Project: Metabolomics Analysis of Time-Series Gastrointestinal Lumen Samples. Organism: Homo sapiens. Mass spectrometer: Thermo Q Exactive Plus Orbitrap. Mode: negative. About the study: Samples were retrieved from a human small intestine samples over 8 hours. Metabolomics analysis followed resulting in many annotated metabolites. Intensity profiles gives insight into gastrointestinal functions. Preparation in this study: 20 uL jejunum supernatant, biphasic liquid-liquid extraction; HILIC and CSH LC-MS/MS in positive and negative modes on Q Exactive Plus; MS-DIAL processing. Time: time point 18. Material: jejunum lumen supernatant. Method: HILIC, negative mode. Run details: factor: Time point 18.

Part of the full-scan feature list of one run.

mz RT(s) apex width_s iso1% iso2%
554.3443 335 8.4e5 3 29 5
89.0228 337 6.5e6 1 3 1
540.3288 337 1.2e7 3 27 6
91.0020 338 9.3e5 6 - -
556.3293 339 1.1e7 3 32 6
279.6131 340 3.5e6 3 30 -
132.8662 340 7.8e5 25 - -
197.0666 341 2.3e6 3 8 1
277.1547 342 1.2e6 3 17 2
89.0228 344 7.2e6 8 - -
554.3138 344 1.7e6 3 34 3
462.2846 344 1.7e6 4 28 -
91.0020 345 8.4e5 4 - -
194.0445 345 2.0e6 4 9 -
89.0228 345 6.8e6 4 - -
151.0245 346 2.4e6 2 5 -
91.0020 347 8.9e5 3 - -
277.1547 347 1.5e6 3 16 2
280.6209 348 4.1e6 2 30 -
562.2497 348 1.0e6 2 30 9
279.6132 348 7.1e5 2 32 -
157.0351 349 1.4e7 3 4 1
114.0293 349 1.1e6 3 4 -
91.0020 349 8.8e5 1 - -
89.0228 349 5.0e6 1 - -
464.2766 352 1.2e6 2 26 4
89.0228 353 6.3e6 1 - -
89.0228 356 6.8e6 5 3 -
199.0365 357 3.2e6 4 7 33
253.0919 357 9.1e5 4 10 2
209.0654 357 3.9e6 3 8 2
464.3000 359 1.9e6 3 26 5
185.0301 360 6.2e6 11 6 1
89.0228 360 5.3e6 4 - -
228.0362 360 4.2e6 11 6 1
142.0242 360 1.5e6 7 5 -
512.2670 360 9.4e5 2 31 3
263.1028 362 7.6e5 3 13 2
526.2463 362 9.1e5 2 31 4
91.0020 362 8.5e5 16 - -
89.0228 364 5.0e6 2 - -
132.8662 365 7.2e5 7 - -
160.8404 365 6.8e5 2 - -
181.0352 366 3.3e6 2 7 -
132.8662 366 7.3e5 2 - -
180.0512 367 1.2e6 2 6 -
89.0228 368 4.9e6 2 - -
91.0020 368 8.6e5 4 - -
160.8404 368 7.2e5 8 6 101
528.2983 369 1.4e6 2 31 5
89.0228 369 4.8e6 5 - -
514.2825 370 2.4e6 2 27 4
91.0020 371 8.3e5 3 - -
493.2427 372 7.5e5 2 29 6
243.1703 373 2.1e6 4 13 -
227.1025 373 2.2e6 2 10 1
231.9305 374 1.1e6 43 - -
91.0020 374 9.4e5 5 - -
464.2996 376 2.7e8 3 28 5
116.0747 376 2.9e6 3 - -
116.0774 376 1.4e6 3 - -
116.3255 376 8.5e5 3 - -
514.2822 377 1.6e8 2 29 4
128.5704 377 1.7e6 2 - -
128.5735 377 8.8e5 2 - -
517.2800 377 1.6e6 2 27 -
89.0228 378 1.0e6 2 - -
89.0228 379 1.7e6 1 - -
160.8404 379 7.5e5 2 - -
162.8375 379 6.9e5 2 - -
528.2618 382 3.1e6 3 29 5
91.0021 382 9.0e5 15 - -
89.0228 384 2.8e6 5 - -
89.0228 385 3.1e6 1 - -
160.8404 386 6.9e5 3 - -
132.8662 386 6.9e5 11 - -
288.6185 388 9.5e5 2 28 -
160.8405 388 8.6e5 3 - -
162.8375 388 7.6e5 8 - -
89.0228 392 2.8e6 2 4 -
524.2978 393 1.3e6 2 26 6
231.9305 394 1.4e6 30 - -
181.0353 395 2.3e6 3 7 1
89.0228 396 2.7e6 5 - -
162.8376 396 7.2e5 6 - -
91.0021 397 8.3e5 4 - -
228.0362 399 1.1e7 4 7 1
91.0021 399 8.5e5 4 - -
142.0242 399 7.1e5 2 5 -
185.0302 399 2.4e6 5 6 1
457.0808 399 8.7e5 3 14 3
89.0228 402 2.3e6 3 - -
160.8405 402 8.8e5 15 - -
162.8376 402 8.1e5 3 - -
411.0754 402 7.8e5 6 11 2
91.0021 404 8.3e5 6 - -
89.0228 405 2.2e6 6 - -
112.9840 405 6.7e5 3 - -
182.0305 405 2.1e6 7 6 -
229.1546 407 1.1e6 4 10 -
208.9334 407 7.0e5 15 - -
92.9265 409 9.1e5 2 - -
195.8096 409 3.5e6 2 - -
160.8406 409 3.5e6 3 - -
162.8376 409 2.9e6 3 - -
255.8212 409 2.8e6 2 - -
257.8182 409 2.6e6 3 - -
92.9264 409 2.0e6 2 - -
94.9235 409 1.3e6 3 - -
259.8152 409 8.5e5 2 - -
91.0021 409 8.3e5 3 - -
132.8662 410 7.2e5 8 - -
208.9333 410 9.6e5 2 - -
134.8930 411 7.5e5 2 - -
91.0021 412 7.2e5 1 - -
92.9264 414 6.7e5 2 - -
134.8930 414 8.8e5 2 - -
208.9333 415 1.1e6 2 - -
255.8212 416 3.7e6 5 - -
257.8182 416 3.5e6 6 - -
259.8152 416 1.2e6 5 - -
160.8405 416 3.9e6 8 - -
92.9264 416 2.2e6 4 - -
94.9235 416 1.5e6 6 - -
91.0021 417 8.4e5 5 - -
134.8930 417 6.9e5 4 - -
197.8066 417 6.6e6 4 3 47
195.8096 417 5.4e6 3 2 1
201.8007 417 7.1e5 4 3 10
162.8375 418 3.6e6 4 - -
164.8346 418 1.1e6 8 - -
89.0228 418 1.2e6 5 - -
203.0813 418 7.4e5 2 12 -
182.0305 419 7.9e5 5 5 -
164.0702 420 1.2e6 3 10 -
414.1788 420 1.8e6 2 22 32
378.2021 420 1.5e6 2 21 3
231.9305 420 1.5e6 5 - -
89.0229 421 1.4e6 1 4 -
269.0537 421 2.4e6 2 9 33
89.0228 422 1.7e6 6 4 -
233.0768 422 7.8e5 3 8 -
128.9579 424 5.4e6 1 - -
128.9579 425 5.9e6 3 2 1
296.8811 425 7.2e5 6 4 22
151.0596 428 1.1e6 1 6 1
89.0228 430 2.5e6 2 4 -
89.0228 430 2.7e6 5 3 1
605.3655 432 1.0e6 5 33 6
91.0021 436 7.2e5 3 - -
112.9840 437 9.4e5 3 - -
256.0583 438 4.2e6 10 9 31
231.9305 439 1.4e6 10 - -
89.0228 439 2.1e6 6 4 -
91.0021 439 6.9e5 2 - -
112.9840 441 1.3e6 3 - -
208.9333 441 8.6e5 18 - -
89.0228 442 2.0e6 2 - -
112.9840 442 1.3e6 2 - -
91.0021 443 7.1e5 4 - -
89.0228 443 1.9e6 1 - -
258.0739 444 2.6e6 3 9 31
89.0228 445 1.9e6 3 - -
91.0021 445 6.9e5 3 - -
112.9840 446 1.7e6 3 - -
89.0228 448 1.7e6 1 - -
112.9840 448 1.9e6 2 - -
89.0229 448 1.6e6 1 - -
112.9840 449 1.9e6 1 2 1
172.9564 449 8.3e5 16 - -
89.0228 450 1.6e6 7 - -
91.0021 450 6.8e5 3 - -
112.9840 450 1.9e6 2 - -
155.0082 451 1.0e7 1 - -
111.0183 451 8.8e6 1 4 -
111.0183 452 2.0e7 4 4 -
91.0021 452 7.2e5 1 - -
155.0082 452 2.9e7 3 6 1
333.0077 452 3.6e6 3 11 2
311.0259 452 2.0e6 2 10 2
222.9960 453 8.7e5 4 - -
112.9840 455 1.8e6 2 - -
112.9840 457 2.5e6 3 - -
256.0584 457 8.7e5 12 9 32
112.9840 461 2.5e6 4 - -
89.0228 462 1.5e6 4 - -
269.0592 462 9.2e5 3 11 4
172.9564 464 1.0e6 12 - -
89.0228 464 1.4e6 3 - -
89.0228 467 1.1e6 2 - -
112.9840 467 8.4e6 2 1 1
112.9839 468 1.5e7 1 2 1
112.9839 469 2.0e7 1 2 -
112.9839 471 4.8e7 2 - -
384.9340 472 1.2e6 12 7 -
248.9594 472 3.5e6 5 - -
180.9716 472 2.1e6 4 - -
89.0228 472 1.0e6 4 - -
112.9839 472 5.3e7 2 2 1
316.9466 472 2.3e6 6 - -
91.0021 472 7.6e5 3 - -
452.9213 472 9.0e5 12 - -
89.0228 474 1.1e6 3 - -
91.0021 478 9.5e5 12 - -
257.0769 478 1.6e6 2 11 1
89.0228 478 2.6e6 2 - -
179.0546 480 9.9e6 3 7 1
89.0228 480 6.7e6 3 3 1
225.0604 480 4.4e6 3 8 2
113.0228 480 2.5e6 3 5 1
161.0440 480 1.8e6 3 7 1
71.0123 480 1.7e6 2 3 -
101.0228 480 1.5e6 3 5 -
119.0334 480 1.3e6 3 4 1
143.0334 480 1.1e6 3 7 1
215.0315 481 7.2e6 3 7 32
269.0869 481 1.1e6 3 11 2
217.1181 482 8.9e5 2 9 -
89.0228 483 2.0e6 2 - -
215.0661 483 8.3e5 2 9 1
89.0229 483 1.2e6 2 - -
361.0896 487 8.5e5 3 15 29
371.1182 487 7.1e5 3 16 4
579.1898 488 9.2e5 2 28 10
112.9840 489 1.9e6 11 - -
91.0021 491 8.4e5 9 - -
88.0388 492 1.1e6 3 4 -
244.1292 492 9.2e5 2 11 -
198.0483 492 6.6e5 3 6 -
91.0576 493 8.3e5 4 3 -
357.1027 493 1.2e6 3 13 3
287.0511 493 9.4e5 2 12 -
258.1450 493 6.8e5 2 11 -
203.1024 494 2.7e6 2 9 -
312.1555 494 1.3e6 3 15 2
147.0283 494 9.4e5 4 6 -
347.0739 494 8.5e5 4 13 31
231.9305 494 4.6e6 5 10 3
187.9405 494 1.4e6 5 - -
172.9565 494 9.0e5 12 - -
230.1135 495 1.2e6 3 10 -
245.1133 497 6.8e5 2 11 1
418.1109 502 1.0e6 5 15 30
91.0021 503 9.0e5 21 - -
186.0370 503 7.0e5 7 - -
123.0807 504 4.7e6 2 - -
118.0493 504 6.9e6 4 5 1
264.1216 505 8.2e5 4 9 -
245.1132 506 7.8e5 3 11 -
331.1612 507 9.2e5 3 14 2
159.0760 508 1.4e6 2 7 -
203.1025 509 6.6e5 3 9 -
118.0494 511 9.2e5 3 - -
112.9840 511 1.4e6 4 - -
418.1109 513 1.1e6 4 17 29
275.0531 515 1.4e6 3 9 30
243.0976 516 1.3e6 3 10 1
112.9840 518 1.4e6 3 - -
377.0843 520 1.8e6 3 15 31
387.1132 521 1.2e6 2 15 3
245.0421 522 2.8e6 3 6 2
164.0372 522 8.6e5 3 6 5
193.0340 522 8.7e5 11 7 2
302.0999 523 5.1e6 3 9 2
242.0788 523 1.1e6 3 7 1
145.0603 524 9.1e6 4 - -
91.0021 524 9.2e5 16 - -
150.0916 524 1.5e7 4 6 1
149.0854 524 1.2e6 3 - -
201.0868 524 2.1e6 3 9 -
317.1455 527 6.7e5 3 8 -
107.0525 528 1.1e7 4 3 1
104.0337 528 5.4e6 3 4 1
234.0776 528 1.0e6 4 6 2
237.0964 528 9.9e5 3 6 2
247.9812 528 8.9e5 4 - -
189.0867 529 1.8e6 2 9 1
490.1956 529 7.4e5 2 24 -
418.1110 529 1.1e6 3 17 31
449.1690 530 8.6e5 5 21 -
377.0844 531 1.6e6 4 14 30
134.0634 531 1.1e6 3 6 -
387.1132 531 9.2e5 3 15 3
91.0021 531 8.5e5 3 - -
131.0446 532 1.4e6 4 4 -
134.0635 532 1.3e6 7 5 -
151.0756 532 9.7e6 2 - -
149.0631 533 1.8e7 2 6 2
146.0443 533 5.4e6 2 0 1
491.1795 533 6.6e5 4 25 -
146.0443 534 9.8e6 2 0 1
150.0665 534 1.2e6 3 - -
148.0569 534 1.2e6 3 14 9
105.0733 534 1.1e6 3 4 -
131.0525 534 8.9e5 2 6 -
321.1174 534 7.1e5 3 21 -
152.0790 534 6.6e5 4 15 -
421.0645 535 1.4e6 5 14 3
217.0818 535 8.4e5 2 9 -
175.0710 537 1.1e6 2 7 -
219.0974 537 8.9e5 3 8 -
215.0316 537 8.3e5 2 - -
225.0604 538 1.3e6 3 8 -
214.0473 538 2.8e6 3 6 -
556.1631 539 3.0e6 3 20 6
101.0227 539 1.9e6 1 - -
101.0228 541 5.6e6 2 - -
143.0334 541 2.3e6 5 - -
113.0228 541 1.2e6 3 - -
83.0122 541 8.9e5 5 - -
71.0122 541 8.4e5 3 - -
101.0228 542 5.7e6 2 - -
101.0228 543 8.3e6 2 - -
377.0843 543 6.5e6 20 16 29
404.1030 543 1.0e6 17 - -
387.1130 545 2.6e8 4 15 3
341.1076 545 6.8e7 4 14 3
161.0440 545 6.2e7 4 6 1
179.0546 545 1.5e7 4 7 1
101.0228 545 1.1e7 3 4 -
683.2236 545 1.0e7 4 26 10
143.0334 545 4.1e6 3 7 -
89.0228 545 3.7e6 4 2 -
97.0278 545 3.6e6 2 5 -
73.0279 545 3.3e6 4 4 -
96.7779 545 2.7e6 4 - -
113.0228 545 2.2e6 5 3 -
263.0763 545 1.8e6 4 12 -
96.7799 545 1.5e6 4 - -
83.0122 545 1.4e6 3 - -
71.0122 545 1.4e6 3 - -
281.0868 545 1.3e6 4 13 -
221.0653 545 1.0e6 4 5 -
119.0332 545 9.4e5 3 - -
115.0384 545 9.1e5 4 - -
323.0972 545 7.8e5 4 19 -
729.2290 545 7.5e5 3 24 -
85.2766 545 7.2e5 4 - -
87.0071 545 6.8e5 4 - -
97.0280 546 3.1e6 3 - -
517.1870 546 1.3e6 3 19 -
91.0021 547 1.0e6 7 - -
447.1341 547 8.7e5 13 17 5
91.0021 548 1.0e6 28 - -
455.1004 553 8.8e5 10 - -
205.0817 555 1.1e6 3 8 1
112.9840 556 8.2e5 16 - -
421.0644 559 2.8e6 4 14 3
363.1511 562 1.1e6 3 14 2
233.0768 564 1.4e6 2 8 1
232.0928 567 2.2e6 2 9 1
193.0340 568 1.3e6 25 - -
233.0768 570 8.6e5 3 7 1
191.0659 572 1.3e6 3 7 1
218.0770 574 9.6e5 3 9 4
333.0582 576 1.6e6 2 10 2
173.1029 576 5.6e6 4 6 21
180.1469 576 2.3e6 3 6 1
91.0021 578 8.7e5 3 - -
386.1292 579 8.8e5 3 13 3
135.0474 580 6.7e6 21 5 1
159.0921 580 6.4e6 7 6 1
154.0607 580 4.5e6 8 7 -
145.0967 580 3.0e6 3 7 -
153.1470 580 9.8e5 3 8 -
377.0844 581 6.9e5 10 13 27
191.0548 581 9.1e5 13 - -
91.0021 581 8.5e5 7 - -
225.0982 582 8.2e5 3 11 -
91.0021 588 8.1e5 2 - -
549.1657 589 1.9e6 5 21 6
503.1604 589 1.9e6 3 21 5
539.1370 590 8.5e5 6 22 33
333.0580 595 1.2e7 2 10 2
112.9840 599 7.1e5 6 3 -
191.0548 602 1.0e6 8 - -
135.0475 602 9.8e5 4 - -
96.9585 604 1.6e7 2 0 5
194.9261 604 7.1e6 2 - -
216.9082 604 1.3e6 2 - -
231.9306 604 8.1e5 3 - -
196.9219 604 6.9e5 2 - -
91.0021 604 8.3e5 12 - -
158.9770 607 2.6e7 2 12 14
272.9580 607 1.0e7 4 28 26
114.9871 607 2.4e6 2 12 13
91.0021 607 8.8e5 2 - -
386.9380 607 1.1e6 4 - -
130.9820 607 2.4e6 2 2 14
262.9292 608 1.1e6 5 29 57
114.9871 608 1.4e6 2 - -
91.0021 611 8.3e5 5 - -
91.0021 617 7.8e5 4 - -
158.9771 621 1.1e6 2 - -
191.0548 623 9.2e5 8 - -
91.0021 625 8.3e5 7 - -
146.9596 625 3.2e6 2 3 1
178.9475 625 1.6e6 6 3 1
174.9545 626 6.8e7 6 3 1
304.9129 626 8.9e6 5 6 2
